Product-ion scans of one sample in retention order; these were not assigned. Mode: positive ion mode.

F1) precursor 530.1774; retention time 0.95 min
144.0815 3 | 146.0602 13 |
159.0910 4 | 188.0706 100 |
189.0739 13 | 205.0973 16

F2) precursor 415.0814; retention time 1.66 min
105.0331 41 | 118.0650 56 |
174.0241 28 | 175.0255 10 |
182.9735 12 | 191.9758 14 |
192.0326 11 | 196.9510 11 |
202.0488 12 | 208.0056 21 |
209.9845 11 | 210.0459 11 |
218.0145 33 | 221.9876 13 |
236.0224 33 | 237.0737 100 |
238.0539 11 | 238.0743 13 |
238.1065 12 | 239.0896 29 |
254.0311 9 | 268.0424 26 |
269.0439 11 | 286.0492 14 |
300.0341 29 | 325.0651 77 |
341.0561 13 | 343.0711 20

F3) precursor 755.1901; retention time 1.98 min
259.0759 92 | 260.0783 13 |
277.0868 55 | 278.0890 10 |
287.1005 46 | 295.1006 3 |
303.0656 17 | 309.0846 5 |
321.0770 18 | 322.0793 3 |
327.1039 4 | 339.0880 14 |
344.1284 39 | 345.1264 7 |
377.1175 5 | 395.1290 7 |
462.1744 6 | 479.1967 21 |
480.2009 4 | 491.0791 32 |
492.0814 7 | 509.0913 10 |
523.1846 17 | 524.1882 4 |
550.1428 4 | 567.1762 100 |
568.1801 28 | 569.1794 6

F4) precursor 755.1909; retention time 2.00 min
259.0759 94 | 260.0777 11 |
277.0862 48 | 278.0909 11 |
287.1019 42 | 303.0667 17 |
304.0690 5 | 309.0816 6 |
321.0768 21 | 339.0859 12 |
340.0903 3 | 344.1292 32 |
345.1316 7 | 377.1236 5 |
395.1283 4 | 462.1680 5 |
479.1969 21 | 480.2012 6 |
491.0798 31 | 492.0868 6 |
493.0804 4 | 509.0916 14 |
510.0914 3 | 523.1877 16 |
524.1876 5 | 567.1754 100 |
568.1787 25 | 569.1856 7

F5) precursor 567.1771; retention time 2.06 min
97.9894 4 | 130.0503 9 |
160.0343 4 | 185.0232 3 |
206.0485 5 | 209.0551 4 |
218.0477 4 | 248.0624 3 |
259.0759 100 | 260.0793 15 |
261.0786 3 | 265.1181 4 |
277.0874 49 | 278.0896 5 |
281.0764 3 | 287.0964 3 |
303.0723 22 | 304.1267 12 |
307.0359 6 | 312.0659 5 |
344.1294 15 | 395.1325 4 |
479.1910 4 | 480.2002 3 |
523.1873 5 | 567.1708 9

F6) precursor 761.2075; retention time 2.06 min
232.9865 10 | 287.1009 100 |
288.1031 16 | 309.0820 17 |
310.0863 2 | 497.0962 2

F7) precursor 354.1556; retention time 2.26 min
114.0647 8 | 144.1026 4 |
151.0391 100 | 152.0404 8 |
163.0055 6 | 163.0367 4 |
165.0887 4 | 199.0309 3 |
201.1028 22 | 210.1334 3 |
219.1114 4 | 226.9660 3 |
244.9755 5 | 262.9869 3 |
335.1586 4 | 354.1582 9

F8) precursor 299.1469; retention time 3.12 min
91.0549 8 | 93.0673 5 |
99.0414 6 | 105.0668 6 |
109.0660 6 | 115.0387 7 |
134.0972 8 | 135.0833 6 |
143.0848 8 | 144.0851 6 |
146.0585 7 | 147.0806 6 |
159.0652 6 | 159.1133 5 |
163.1142 5 | 167.0671 6 |
179.0692 5 | 180.1051 6 |
202.1094 12 | 216.1259 9 |
235.1150 5 | 237.1100 6 |
239.1260 9 | 297.1291 8 |
299.1467 100

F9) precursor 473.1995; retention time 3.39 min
141.0176 2 | 165.0905 15 |
170.0609 3 | 253.1035 3 |
271.2000 3 | 279.1563 16 |
280.1577 3 | 295.1506 14 |
296.1562 3 | 297.1680 100 |
298.1707 14 | 299.1800 4 |
301.1427 8 | 471.3026 2 |
473.1967 6

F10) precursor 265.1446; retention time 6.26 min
84.9604 3 | 98.9854 4 |
109.0658 7 | 121.0285 8 |
123.0428 4 | 124.0488 2 |
125.0600 3 | 135.0442 71 |
136.0506 3 | 137.0626 3 |
144.9922 4 | 149.0608 4 |
151.0761 6 | 153.0551 39 |
154.0624 2 | 165.1274 2 |
167.0708 41 | 168.0744 5 |
191.1082 4 | 193.1223 14 |
205.1213 3 | 223.1341 100 |
224.1375 10

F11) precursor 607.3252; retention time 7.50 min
605.3147 12 | 607.3257 100

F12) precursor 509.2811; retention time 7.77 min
453.2175 10 | 454.2173 3 |
509.2814 100

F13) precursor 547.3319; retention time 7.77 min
263.0482 6 | 319.1105 31 |
320.1149 7 | 375.1738 100 |
376.1770 20 | 377.1732 2 |
431.2359 35 | 432.2380 7 |
433.2419 4 | 487.2955 11 |
488.3024 5 | 509.2777 15 |
510.2796 5

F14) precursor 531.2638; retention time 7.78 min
319.1109 5 | 375.1746 13 |
376.1838 5 | 531.2629 100

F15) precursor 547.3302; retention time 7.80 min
263.0482 10 | 319.1117 32 |
320.1168 7 | 375.1733 100 |
376.1774 31 | 377.1699 2 |
431.2373 38 | 432.2389 11 |
487.2962 11 | 488.3000 5 |
509.2800 25 | 510.2863 6

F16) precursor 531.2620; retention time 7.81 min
375.1729 14 | 376.1739 5 |
531.2628 100

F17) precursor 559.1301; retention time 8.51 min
559.1310 100 | 559.4163 2

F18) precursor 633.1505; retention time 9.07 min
223.0646 1 | 225.0629 1 |
287.0084 1 | 301.0526 1 |
356.0702 1 | 357.0666 1 |
633.1500 100

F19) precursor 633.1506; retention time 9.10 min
80.9457 2 | 355.0726 2 |
357.0705 2 | 633.1516 100

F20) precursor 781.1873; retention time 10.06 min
73.0463 1 | 207.0318 1 |
223.0666 2 | 224.0643 1 |
225.0429 1 | 268.0023 1 |
281.0511 2 | 282.0511 1 |
287.0187 1 | 299.0633 1 |
301.0576 1 | 342.0118 1 |
355.0741 3 | 356.0714 2 |
357.0712 3 | 358.0703 1 |
359.0259 1 | 360.0269 1 |
361.0223 1 | 371.0984 1 |
373.1003 1 | 429.0906 1 |
430.0854 1 | 431.0900 1 |
447.1138 1 | 781.1866 100

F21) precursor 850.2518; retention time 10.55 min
73.0457 6 | 149.0443 6 |
207.0313 4 | 221.0838 5 |
223.0627 22 | 224.0664 4 |
225.0409 5 | 266.9969 11 |
281.0513 20 | 285.0124 14 |
297.0819 9 | 299.0627 24 |
300.0640 8 | 341.0204 18 |
355.0708 100 | 356.0707 34 |
357.0707 18 | 358.0689 7 |
359.0299 28 | 360.0277 6 |
361.0270 5 | 371.1012 32 |
372.1050 13 | 373.0984 8 |
429.0902 20 | 430.0930 10 |
431.0844 8 | 445.1216 9

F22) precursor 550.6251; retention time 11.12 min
117.9591 7 | 222.9831 5 |
403.8027 5 | 550.6285 100

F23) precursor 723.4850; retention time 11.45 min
495.2662 11 | 551.3300 13 |
552.3318 6 | 607.3872 9 |
608.3962 4 | 663.4485 9 |
664.4545 4 | 685.4341 100 |
686.4417 33 | 687.4444 4

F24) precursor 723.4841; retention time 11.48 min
495.2646 9 | 496.2721 3 |
551.3279 12 | 552.3277 2 |
553.3290 2 | 607.3905 9 |
608.3942 5 | 663.4411 4 |
664.4572 3 | 685.3239 2 |
685.4357 100 | 686.4371 29 |
687.4464 4

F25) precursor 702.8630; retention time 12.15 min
90.9759 4 | 158.9642 25 |
226.9516 100 | 227.9525 3 |
294.9399 6 | 362.9253 11 |
430.9111 5

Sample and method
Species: Homo sapiens
Acquired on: maXis
Preparation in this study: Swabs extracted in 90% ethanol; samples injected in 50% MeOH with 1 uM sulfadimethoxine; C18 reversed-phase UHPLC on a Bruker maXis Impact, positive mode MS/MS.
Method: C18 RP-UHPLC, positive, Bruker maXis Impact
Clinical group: pregnant
Treatment: before probiotic supplement
Material: urine
Title: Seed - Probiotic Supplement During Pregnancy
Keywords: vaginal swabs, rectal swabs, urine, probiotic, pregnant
